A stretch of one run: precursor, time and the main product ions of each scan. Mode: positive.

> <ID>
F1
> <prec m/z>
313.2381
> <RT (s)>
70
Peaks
103.081/28
107.040/16
123.122/23
125.129/27
133.071/35
135.002/22
155.017/15
163.089/20
172.160/23
187.100/16
202.209/15
213.118/27
219.142/27
227.047/57
228.170/15
229.064/29
237.145/21
239.079/20
247.960/22
249.097/23
251.109/15
252.013/25
252.243/15
253.184/20
257.091/72
257.239/17
267.172/88
268.170/28
269.019/26
271.266/18
277.133/15
293.959/28
295.083/32
296.228/100
297.173/37
310.991/18

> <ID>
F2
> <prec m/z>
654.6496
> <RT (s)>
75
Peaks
186.126/13
196.093/100
200.151/10
210.116/78
210.255/10
211.203/21
214.140/55
228.091/42
414.116/8
427.270/21
439.022/10
441.246/43
441.888/14
442.254/13
445.178/12
455.490/11
527.330/14
541.112/29
541.331/15
542.270/26
548.261/10
552.178/10
557.148/9
578.954/8
579.871/9
590.022/16
609.460/10
617.320/13
617.842/10
623.267/11
626.365/29
630.486/9
632.993/8
634.863/8
644.303/8
654.652/10

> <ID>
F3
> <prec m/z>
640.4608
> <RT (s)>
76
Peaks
196.076/100
196.999/8
214.108/55
268.199/6
308.006/6
310.129/6
314.175/7
427.269/32
428.150/8
445.288/5
513.236/4
527.277/35
528.194/9
532.525/6
566.647/6
577.717/5
578.097/7
578.933/4
595.361/4
611.770/5
612.187/20
612.411/12
620.622/5
622.198/5
631.054/8

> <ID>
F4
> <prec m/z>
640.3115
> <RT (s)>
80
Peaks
196.091/100
197.024/11
214.106/36
343.025/7
427.250/15
526.748/7
527.289/37
528.153/11
576.011/7
577.062/6
578.074/11
579.139/4
591.084/4
601.006/6
603.126/6
604.493/4
604.917/4
607.256/7
610.209/5
612.386/8
613.636/5
617.866/5
622.191/5
624.572/5
640.307/30

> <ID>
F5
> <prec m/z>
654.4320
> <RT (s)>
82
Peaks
196.071/100
210.100/62
211.101/6
214.098/51
228.055/33
243.178/6
275.084/11
314.153/5
341.959/5
428.249/6
441.276/30
442.203/5
445.083/8
457.045/8
459.215/7
490.241/7
527.176/23
540.463/6
541.224/34
542.259/8
547.063/7
554.147/5
575.434/8
578.960/6
589.773/6
590.055/6
590.926/7
592.006/8
609.622/8
620.852/15
621.492/9
621.694/8
626.471/13
634.715/7
635.358/8
650.241/6

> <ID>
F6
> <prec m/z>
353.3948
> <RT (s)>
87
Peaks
156.116/6
165.052/32
165.180/4
165.980/6
214.927/100
215.964/8
216.120/4
217.003/9
248.836/4
260.303/7
268.896/5
285.019/69
285.946/5
286.976/7
290.231/5
310.240/4
320.980/17
332.095/6
334.087/19
334.220/6
335.133/12
336.122/8
338.673/4

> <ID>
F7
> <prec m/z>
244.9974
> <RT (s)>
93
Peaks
109.017/5
119.147/9
120.089/71
130.991/6
135.022/14
135.951/4
157.147/7
173.052/6
182.839/10
185.083/9
186.155/57
187.079/10
197.102/6
199.172/22
201.146/11
202.022/4
209.046/5
215.007/23
217.069/100
223.928/8
225.133/4
225.934/10
226.820/8
226.986/7
227.153/7
231.897/9

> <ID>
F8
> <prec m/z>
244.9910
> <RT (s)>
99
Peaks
107.147/5
110.084/13
120.071/96
121.127/9
130.927/9
135.065/38
136.053/5
138.053/6
144.074/13
167.178/17
175.146/11
175.959/13
180.959/7
185.178/13
186.168/100
187.102/43
197.147/8
199.084/14
201.079/41
201.220/9
203.897/11
209.146/12
215.219/11
216.114/5
217.088/93
225.052/26
226.001/20
226.775/17
227.106/39
227.937/5
228.178/22

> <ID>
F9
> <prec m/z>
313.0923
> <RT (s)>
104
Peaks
107.022/24
109.136/26
121.034/20
133.054/37
135.146/32
141.053/18
145.069/19
146.945/34
159.131/31
173.117/23
183.928/31
187.182/22
191.082/23
197.241/26
200.872/23
211.107/32
214.228/23
219.204/24
227.052/70
228.116/53
237.260/18
255.022/50
257.229/96
267.129/93
277.108/19
279.025/39
279.230/51
280.209/20
284.137/35
285.060/21
285.951/40
287.148/34
295.125/87
296.181/100
296.804/28
311.316/20

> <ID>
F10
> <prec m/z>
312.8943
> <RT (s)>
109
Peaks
101.140/26
123.150/39
125.017/45
135.082/39
137.064/37
173.022/28
183.053/28
198.941/46
209.054/67
215.091/28
225.035/62
227.172/65
228.041/36
229.053/27
231.122/25
233.146/26
237.187/37
238.102/28
239.221/53
252.052/31
253.162/27
257.232/57
267.163/100
268.875/40
272.991/22
277.215/41
279.116/46
280.147/34
284.303/28
289.147/34
293.212/41
294.006/49
294.301/31
295.232/79
296.266/24
308.928/32

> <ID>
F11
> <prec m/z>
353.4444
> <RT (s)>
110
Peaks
110.908/7
146.147/5
165.029/100
211.973/7
214.974/96
215.913/13
217.019/13
261.151/7
268.100/8
285.024/96
286.001/19
286.976/22
288.928/5
292.096/11
301.013/8
306.179/7
308.122/10
313.796/5
316.686/13
316.975/31
317.913/12
318.714/5
319.015/20
321.007/22
330.996/6
331.690/5
334.130/30
335.006/24
335.272/7
335.825/5
336.112/16
336.945/24
337.977/4
339.334/5
340.019/6
351.397/5

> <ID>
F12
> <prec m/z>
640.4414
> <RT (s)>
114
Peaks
186.093/10
196.107/100
197.023/10
214.122/55
215.053/5
267.856/5
315.138/5
335.116/6
344.928/8
353.283/5
416.931/6
427.179/37
429.312/11
444.953/5
445.202/6
469.030/7
509.910/9
521.281/6
525.203/7
527.218/52
527.317/9
528.187/19
537.959/4
546.045/8
554.141/6
577.080/4
577.997/5
579.020/5
580.959/6
591.055/5
592.909/4
612.052/17
612.333/12
620.610/7
622.460/5
627.679/6

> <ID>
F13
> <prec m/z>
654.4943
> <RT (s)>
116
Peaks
196.080/81
197.170/10
210.136/100
214.142/44
228.052/36
268.058/8
352.803/8
400.120/7
410.835/8
424.121/8
427.265/9
441.151/39
442.157/8
513.397/9
526.996/10
527.221/22
527.744/9
541.131/12
542.259/7
556.172/7
559.968/8
574.725/7
579.047/10
585.334/8
600.334/7
602.682/7
605.053/8
607.981/7
615.179/8
617.648/7
620.585/10
622.397/7
626.291/16
627.198/13
634.879/9
635.791/12

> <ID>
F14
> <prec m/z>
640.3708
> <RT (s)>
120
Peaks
186.149/10
196.113/100
197.057/9
214.039/37
214.993/7
308.928/8
329.010/8
373.085/8
399.137/9
427.181/30
427.420/4
428.054/8
445.234/8
468.961/4
470.147/6
520.741/8
526.937/5
527.231/56
528.280/23
529.249/10
532.901/5
539.709/5
578.359/5
581.526/5
585.709/5
593.238/10
602.720/6
603.046/11
604.021/14
604.148/5
611.684/9
612.324/18
613.286/16
622.858/5
624.125/5
631.377/6

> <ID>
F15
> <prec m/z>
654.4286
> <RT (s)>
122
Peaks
185.981/9
196.126/100
210.119/71
211.155/12
214.097/63
228.098/13
427.251/7
441.206/39
444.949/13
459.119/11
472.272/13
483.181/7
527.225/27
535.863/7
541.212/24
541.390/10
542.164/10
589.838/15
590.961/9
606.303/10
607.812/11
608.069/9
617.085/10
622.825/8
626.225/14
626.428/16
627.258/10
630.180/16
634.865/9
635.161/8
635.966/10
640.311/11
641.216/9
643.677/15
643.995/8
647.053/8

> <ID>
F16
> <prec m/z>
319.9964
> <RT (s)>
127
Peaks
106.115/8
149.072/5
162.008/17
164.960/19
173.928/7
175.866/6
181.022/100
189.968/14
192.022/6
203.959/5
214.183/5
215.053/9
219.172/6
224.960/6
246.241/6
249.147/8
250.989/13
260.968/6
261.192/6
264.991/5
272.083/7
273.893/6
274.959/5
283.038/9
287.060/15
288.035/11
288.794/9
288.990/21
290.078/91
291.076/16
297.736/20
300.102/16
300.990/48
301.172/6
303.085/5
310.156/5

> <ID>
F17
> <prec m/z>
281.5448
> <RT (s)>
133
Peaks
148.027/5
149.133/5
152.969/15
180.025/100
181.002/13
182.040/12
247.181/18
248.099/4
252.144/5
265.150/11

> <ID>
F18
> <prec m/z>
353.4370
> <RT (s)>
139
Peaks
165.012/93
166.104/15
177.084/4
214.944/100
215.963/6
216.989/11
284.986/74
285.949/7
287.005/8
294.053/6
306.087/7
310.318/4
313.022/4
320.304/7
321.018/10
322.009/7
332.181/7
334.037/25
335.073/12
336.086/10
337.045/5
343.931/9

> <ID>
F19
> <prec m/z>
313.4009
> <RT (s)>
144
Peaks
109.057/17
124.047/16
133.006/17
159.073/30
167.865/16
170.084/15
188.053/11
195.991/17
197.010/13
211.267/14
211.987/22
215.081/16
221.110/18
225.960/21
227.156/39
228.152/12
239.116/13
240.023/20
242.964/10
248.929/12
253.048/25
253.981/35
257.279/28
267.183/28
268.226/34
270.117/9
270.972/23
279.227/23
291.908/24
292.965/16
293.991/9
295.129/67
296.249/100
297.141/22
298.709/11
308.345/13

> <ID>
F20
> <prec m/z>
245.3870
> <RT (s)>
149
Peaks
120.072/98
130.957/22
133.147/11
134.997/9
135.153/6
144.123/11
160.083/11
161.178/6
163.084/4
165.068/8
170.053/7
172.052/5
183.021/5
186.151/48
187.103/14
189.128/6
197.053/10
199.116/16
200.072/16
203.866/26
209.897/19
217.092/100
223.897/16
226.207/15

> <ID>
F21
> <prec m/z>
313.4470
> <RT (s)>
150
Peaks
109.047/17
111.118/21
117.147/43
133.059/23
133.972/24
145.081/61
148.140/29
151.059/23
183.053/13
187.963/21
190.990/13
191.195/13
200.147/15
200.988/25
211.107/15
217.211/14
227.174/43
228.102/27
230.959/27
235.178/16
237.120/28
238.156/18
239.234/12
241.933/12
251.115/13
254.180/21
256.931/13
257.215/19
267.036/21
267.298/18
268.934/46
286.150/14
289.777/12
295.051/54
296.271/100
311.735/31

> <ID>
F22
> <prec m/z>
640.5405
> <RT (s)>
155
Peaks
196.110/100
196.975/9
214.086/53
314.076/13
315.147/5
334.116/6
415.680/5
426.344/5
427.222/17
428.211/13
461.052/5
494.366/5
499.196/7
507.001/5
513.303/5
527.282/31
528.180/8
543.930/5
563.115/5
564.840/8
571.310/5
577.007/7
577.892/12
582.631/6
594.176/6
594.761/5
595.897/5
597.294/9
602.897/10
603.051/5
605.665/6
612.288/19
620.827/7
621.913/6
622.970/8
623.920/14

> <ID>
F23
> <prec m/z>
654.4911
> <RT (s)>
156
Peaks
186.098/9
196.041/46
200.101/12
210.106/100
213.986/20
228.065/18
314.205/14
388.928/9
427.227/47
441.145/30
469.923/8
527.217/29
528.213/12
541.286/16
555.683/11
567.189/16
579.053/11
591.090/18
592.136/30
593.059/15
594.039/9
594.191/9
599.334/8
606.873/10
607.642/10
617.898/16
618.969/11
624.491/12
626.324/15
627.422/18
633.900/11
635.188/11
636.302/14
636.449/11
640.388/13
648.647/8

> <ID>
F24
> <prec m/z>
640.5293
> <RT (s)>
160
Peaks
186.079/9
196.077/100
196.977/6
214.091/59
215.096/7
309.147/5
314.099/6
358.991/5
399.011/6
427.261/33
441.178/7
444.878/9
445.154/6
452.835/5
463.880/8
473.898/6
513.283/11
527.215/54
528.046/12
528.374/5
529.336/5
545.462/7
566.962/6
577.044/7
578.000/17
585.648/5
593.733/6
595.709/6
602.712/4
603.049/5
611.757/5
612.186/20
612.423/6
617.147/11
621.117/5
631.628/5

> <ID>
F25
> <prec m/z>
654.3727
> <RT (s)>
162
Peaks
196.116/61
200.192/16
210.098/100
211.115/13
214.063/49
224.022/13
228.187/41
282.241/10
315.129/19
321.991/10
383.053/12
398.960/14
410.116/12
427.338/11
428.025/11
441.174/29
458.022/10
510.928/12
527.237/19
528.224/11
529.133/27
541.258/70
542.223/10
560.678/13
582.894/12
588.086/10
606.154/11
609.026/13
609.961/10
614.553/11
616.521/11
626.222/11
626.442/11
627.288/16
635.150/12
637.083/15

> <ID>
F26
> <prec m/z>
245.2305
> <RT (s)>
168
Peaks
120.108/100
134.990/7
135.153/6
144.104/5
163.116/6
163.866/6
173.053/5
186.129/32
187.147/8
197.897/10
200.053/5
201.147/5
208.964/6
215.074/9
217.073/86
219.772/11
221.897/7
227.070/21

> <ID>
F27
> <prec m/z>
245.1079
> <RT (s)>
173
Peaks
112.147/5
120.107/100
133.053/9
135.081/82
143.919/23
154.051/12
161.202/37
169.083/5
173.022/4
174.085/10
179.147/5
186.231/83
187.067/8
197.052/6
199.944/22
202.984/13
214.960/17
217.125/81
223.102/7
224.957/5
225.150/12
225.897/9
226.897/9
227.126/5
228.982/15
230.085/5

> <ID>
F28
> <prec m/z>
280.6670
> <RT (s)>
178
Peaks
123.040/5
147.120/5
153.006/12
179.990/100
180.973/8
182.077/10
248.093/5
262.026/7
263.189/5

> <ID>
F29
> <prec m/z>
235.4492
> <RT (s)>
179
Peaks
108.991/10
133.052/11
135.990/12
138.053/9
144.084/13
147.064/33
151.102/12
155.050/17
157.018/13
159.037/57
159.990/27
160.990/19
174.116/14
175.039/61
176.058/42
179.115/28
185.079/29
189.098/79
189.866/50
202.053/11
203.024/100
207.018/38
207.210/46
208.116/27
210.802/8
216.030/27
217.091/39
232.085/32

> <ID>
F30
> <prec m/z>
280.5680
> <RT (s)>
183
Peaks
148.018/5
153.022/8
180.031/100
181.029/9
181.980/11
245.175/7
263.181/10
263.931/4

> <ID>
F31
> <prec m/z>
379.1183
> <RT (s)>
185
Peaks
144.933/45
157.070/100
159.103/60
171.129/79
185.085/32
189.959/19
195.055/62
197.121/35
199.109/44
199.228/15
211.067/21
223.991/20
251.075/58
252.151/61
253.133/65
254.002/40
287.866/22
291.112/28
294.171/21
295.210/28
298.105/18
309.126/22
317.209/16
322.990/21
332.033/33
332.949/51
334.059/49
334.975/26
336.207/20
339.118/29
342.076/24
357.292/19
359.959/16
361.947/29
362.134/16
375.904/20

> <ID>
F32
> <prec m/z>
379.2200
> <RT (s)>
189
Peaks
120.834/36
135.147/50
141.069/66
157.158/45
159.066/69
160.053/36
171.059/81
172.141/48
195.020/46
196.929/33
198.997/52
227.960/38
251.051/39
252.134/39
253.045/40
267.056/44
269.189/47
277.073/33
293.075/62
294.139/67
295.176/30
297.232/56
308.167/36
332.997/100
333.866/55
334.080/52
334.272/35
334.921/51
345.805/42
357.741/42
360.057/54
360.900/51
361.181/41
361.401/38
363.251/41
368.211/41

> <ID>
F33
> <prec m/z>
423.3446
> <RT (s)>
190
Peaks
179.928/33
238.993/20
283.084/30
288.147/38
298.997/17
304.054/31
309.959/22
315.741/30
317.085/20
334.025/19
335.116/26
340.216/25
359.103/40
361.272/29
363.933/26
377.181/42
377.653/19
378.000/54
378.809/22
379.172/98
380.140/27
380.785/17
380.983/20
382.235/25
394.462/92
394.725/26
397.928/21
400.329/22
402.944/22
404.146/22
405.180/100
406.193/53
406.433/43
407.072/26
414.179/34
418.996/39

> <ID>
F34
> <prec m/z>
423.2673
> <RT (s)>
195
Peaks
149.053/34
157.090/32
176.919/50
179.178/64
188.959/52
214.972/34
270.172/32
288.136/60
289.049/57
313.209/34
321.116/50
323.084/36
346.987/54
350.240/36
354.011/35
358.975/55
362.097/65
367.428/34
373.027/43
375.897/52
377.253/51
377.937/56
378.679/31
379.149/41
379.796/57
384.091/40
387.084/47
391.170/42
400.032/52
403.831/54
404.062/45
404.951/100
405.196/45
406.125/90
407.068/76
421.333/42

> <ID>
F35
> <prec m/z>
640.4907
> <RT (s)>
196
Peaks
186.084/7
196.105/100
197.138/19
213.053/5
214.128/36
255.914/4
314.174/4
326.116/4
329.002/5
350.148/7
395.053/5
427.214/22
445.182/14
469.210/5
469.678/5
520.524/5
525.116/8
527.023/9
527.259/17
528.262/14
563.477/5
564.648/5
575.845/8
576.918/5
594.758/5
596.751/4
599.477/14
602.948/5
603.131/7
603.854/7
612.347/14
612.891/6
613.280/7
613.545/4
629.559/12
636.732/5

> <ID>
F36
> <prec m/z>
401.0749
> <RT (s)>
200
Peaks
133.088/100
145.088/59
147.022/22
176.184/13
177.071/30
188.816/26
189.111/55
195.069/19
207.047/35
215.085/67
220.804/11
239.056/20
242.303/12
250.962/74
251.203/40
262.991/19
269.213/25
269.959/11
270.709/11
295.090/28
313.181/89
314.205/11
317.084/11
338.100/17
339.052/25
339.211/18
357.125/49
366.053/18
377.769/15
381.173/15
382.232/25
383.054/37
383.317/13
384.091/14
390.991/11
397.471/11

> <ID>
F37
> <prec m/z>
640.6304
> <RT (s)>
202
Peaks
186.101/6
196.110/100
197.156/5
214.042/32
314.040/5
316.151/5
331.054/5
357.180/6
427.001/4
427.251/32
469.022/7
471.969/4
526.020/4
527.303/21
528.221/7
549.769/4
557.198/7
576.083/7
576.615/5
576.905/7
578.124/7
589.086/5
594.745/7
597.934/4
599.110/6
600.907/6
602.971/11
604.824/5
612.332/13
620.671/5
622.009/5
622.303/4
622.738/7
623.059/5
624.678/4

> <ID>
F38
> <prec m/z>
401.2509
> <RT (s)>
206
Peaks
133.054/100
145.032/36
145.897/5
147.028/15
163.020/16
171.066/6
177.092/40
189.000/43
195.099/36
200.997/6
207.059/50
215.077/21
221.089/7
224.999/5
239.097/10
239.991/6
251.067/46
252.205/4
267.897/7
278.715/10
283.130/5
293.143/6
295.082/43
313.119/39
339.215/10
340.678/4
357.165/83
358.133/6
379.150/5
379.680/5
382.053/9
383.078/12
383.275/7
384.012/5
384.232/5
385.099/8

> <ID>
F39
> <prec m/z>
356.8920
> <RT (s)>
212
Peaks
133.055/94
145.051/67
151.069/20
155.180/9
163.082/25
165.047/25
171.061/9
177.001/15
187.053/11
188.993/52
195.082/36
207.021/27
212.053/11
215.012/20
216.988/31
251.045/38
269.028/40
274.023/29
275.084/11
287.049/51
293.089/10
294.200/7
295.151/25
296.109/17
307.270/10
312.153/23
312.835/11
313.121/70
314.153/14
327.120/12
328.209/8
337.056/11
337.252/10
338.095/100
339.076/45
341.070/21

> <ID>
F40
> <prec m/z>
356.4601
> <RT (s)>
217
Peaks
133.050/54
145.085/33
163.085/13
165.033/15
177.053/22
189.000/11
195.104/8
204.987/6
207.115/15
216.930/23
218.991/4
239.144/4
240.991/4
241.905/8
251.124/20
269.082/16
274.108/19
275.076/14
287.022/19
295.109/15
311.065/6
312.204/22
313.115/23
319.076/6
320.061/5
322.982/13
335.870/6
336.991/12
337.204/6
338.111/100
339.078/39
341.109/4
354.256/6

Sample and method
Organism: Fungi
Instrument: amaZon X
Preparation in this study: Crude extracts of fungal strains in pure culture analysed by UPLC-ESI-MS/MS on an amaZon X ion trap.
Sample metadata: method: UPLC-ESI-MS/MS, amaZon X; material: crude extract of pure fungal culture; setting: root endosphere isolate
Data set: Metabolomics-based chemotaxonomy of root endophytic fungi - UPLC-ESI-MS/MS dataset
Tags: Endophytes, Fungi
MassIVE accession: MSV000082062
